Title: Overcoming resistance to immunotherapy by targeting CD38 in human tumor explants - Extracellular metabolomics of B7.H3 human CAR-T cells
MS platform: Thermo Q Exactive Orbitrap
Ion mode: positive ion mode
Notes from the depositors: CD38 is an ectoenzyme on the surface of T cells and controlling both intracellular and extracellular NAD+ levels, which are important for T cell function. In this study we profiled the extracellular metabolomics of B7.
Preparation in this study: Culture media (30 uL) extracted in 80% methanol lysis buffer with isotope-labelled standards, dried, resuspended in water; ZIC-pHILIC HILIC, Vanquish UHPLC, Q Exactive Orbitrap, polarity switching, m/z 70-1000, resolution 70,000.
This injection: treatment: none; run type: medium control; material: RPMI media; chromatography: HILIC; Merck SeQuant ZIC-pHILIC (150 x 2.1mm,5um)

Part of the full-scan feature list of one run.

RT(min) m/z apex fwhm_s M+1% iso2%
0.42 98.071 3.7e6 5 - -
0.89 124.087 6.3e6 19 - -
1.39 98.071 9.7e6 5 4 -
1.39 112.087 8.0e6 6 5 -
1.39 73.076 7.6e6 5 - -
1.39 140.082 5.0e6 6 5 -
1.39 101.071 4.6e6 5 - -
1.39 137.082 4.5e6 6 6 13
1.39 97.076 3.8e6 5 - -
1.61 654.333 3.8e6 11 38 9
1.72 393.286 1.1e7 15 23 3
1.76 415.212 6.2e7 15 26 4
1.76 432.238 3.2e7 15 25 4
1.76 352.160 4.8e6 12 19 -
1.76 376.260 4.7e6 16 23 22
1.76 327.253 3.8e6 14 24 11
1.78 315.123 1.6e7 13 20 2
1.78 332.149 1.4e7 13 19 -
1.78 409.180 1.1e7 12 23 3
1.78 119.086 6.2e6 9 10 -
1.78 118.065 4.0e6 15 - -
1.84 149.060 6.3e7 13 9 -
1.84 119.086 5.4e6 7 - -
1.86 218.139 9.0e6 9 10 -
1.86 522.356 5.1e6 17 35 -
1.86 163.076 5.0e6 17 11 -
1.86 106.014 4.1e6 10 - -
1.90 367.132 1.4e7 7 18 4
1.92 369.079 4.5e6 8 21 -
1.96 564.359 3.8e6 10 29 -
1.97 114.040 3.9e6 6 - -
1.99 691.186 5.9e7 9 38 12
1.99 91.054 1.3e7 9 7 -
1.99 438.169 4.8e6 16 - -
1.99 520.333 4.3e6 13 29 -
2.01 335.106 1.8e9 10 18 4
2.01 160.043 1.3e9 10 7 4
2.01 176.071 6.9e8 10 11 -
2.01 357.088 2.6e8 10 18 4
2.01 114.037 1.1e8 10 6 5
2.01 352.132 7.8e7 10 21 6
2.01 189.069 2.1e7 10 11 8
2.01 142.032 9.7e6 7 - -
2.01 161.042 7.9e6 11 - -
2.01 476.307 6.9e6 10 24 -
2.03 307.111 3.5e7 11 19 -
2.03 373.062 3.0e7 11 20 -
2.07 432.280 9.8e6 9 22 -
2.09 309.127 3.0e8 8 16 4
2.09 388.254 1.4e7 8 22 -
2.09 351.101 7.6e6 11 18 -
2.11 228.159 4.6e7 8 16 -
2.11 245.103 1.2e7 14 - -
2.11 331.109 9.3e6 7 16 -
2.11 343.295 4.3e6 15 18 -
2.11 643.226 4.2e6 8 40 -
2.13 344.228 1.9e7 8 13 -
2.17 249.135 1.2e8 7 13 1
2.17 230.092 5.3e6 8 17 -
2.17 232.108 4.5e6 8 14 -
2.17 190.098 4.4e6 8 13 -
2.17 231.124 4.0e6 8 13 34
2.17 251.175 3.8e6 9 16 -
2.18 300.202 2.5e7 6 13 13
2.18 283.175 1.6e7 6 13 -
2.18 197.129 9.8e6 9 13 -
2.18 190.119 3.7e6 7 - -
2.20 352.133 1.4e8 7 17 4
2.20 192.160 3.5e7 7 8 -
2.20 239.149 3.3e7 6 10 -
2.20 528.181 3.1e7 6 30 4
2.20 216.123 2.5e7 7 10 -
2.20 353.117 1.5e7 6 10 3
2.20 250.108 8.5e6 6 12 -
2.20 550.163 7.9e6 7 30 -
2.20 256.175 7.0e6 6 9 -
2.20 325.103 5.4e6 8 15 -
2.20 374.115 4.6e6 6 15 -
2.22 247.119 2.1e7 13 14 19
2.22 454.111 1.2e7 7 21 7
2.22 240.123 8.1e6 6 14 -
2.22 215.139 7.5e6 25 10 -
2.22 112.087 7.2e6 5 - -
2.22 250.119 6.3e6 17 13 -
2.22 325.122 4.5e6 7 15 -
2.22 137.082 3.9e6 5 - -
2.22 202.086 3.8e6 6 - -
2.24 260.140 4.0e6 12 13 -
2.34 184.061 1.2e7 14 9 -
2.36 195.123 2.5e7 15 9 -
2.36 212.095 1.7e7 50 8 -
2.36 515.170 8.3e6 46 26 3
2.36 169.061 4.6e6 12 7 -
2.36 137.071 4.1e6 18 8 -
2.38 239.066 3.4e7 23 10 1
2.38 195.077 5.1e6 22 - -
2.38 213.087 4.0e6 14 - -
2.41 114.092 1.2e7 13 7 -
2.41 206.093 5.1e6 18 - -
2.43 169.134 5.1e6 16 10 -
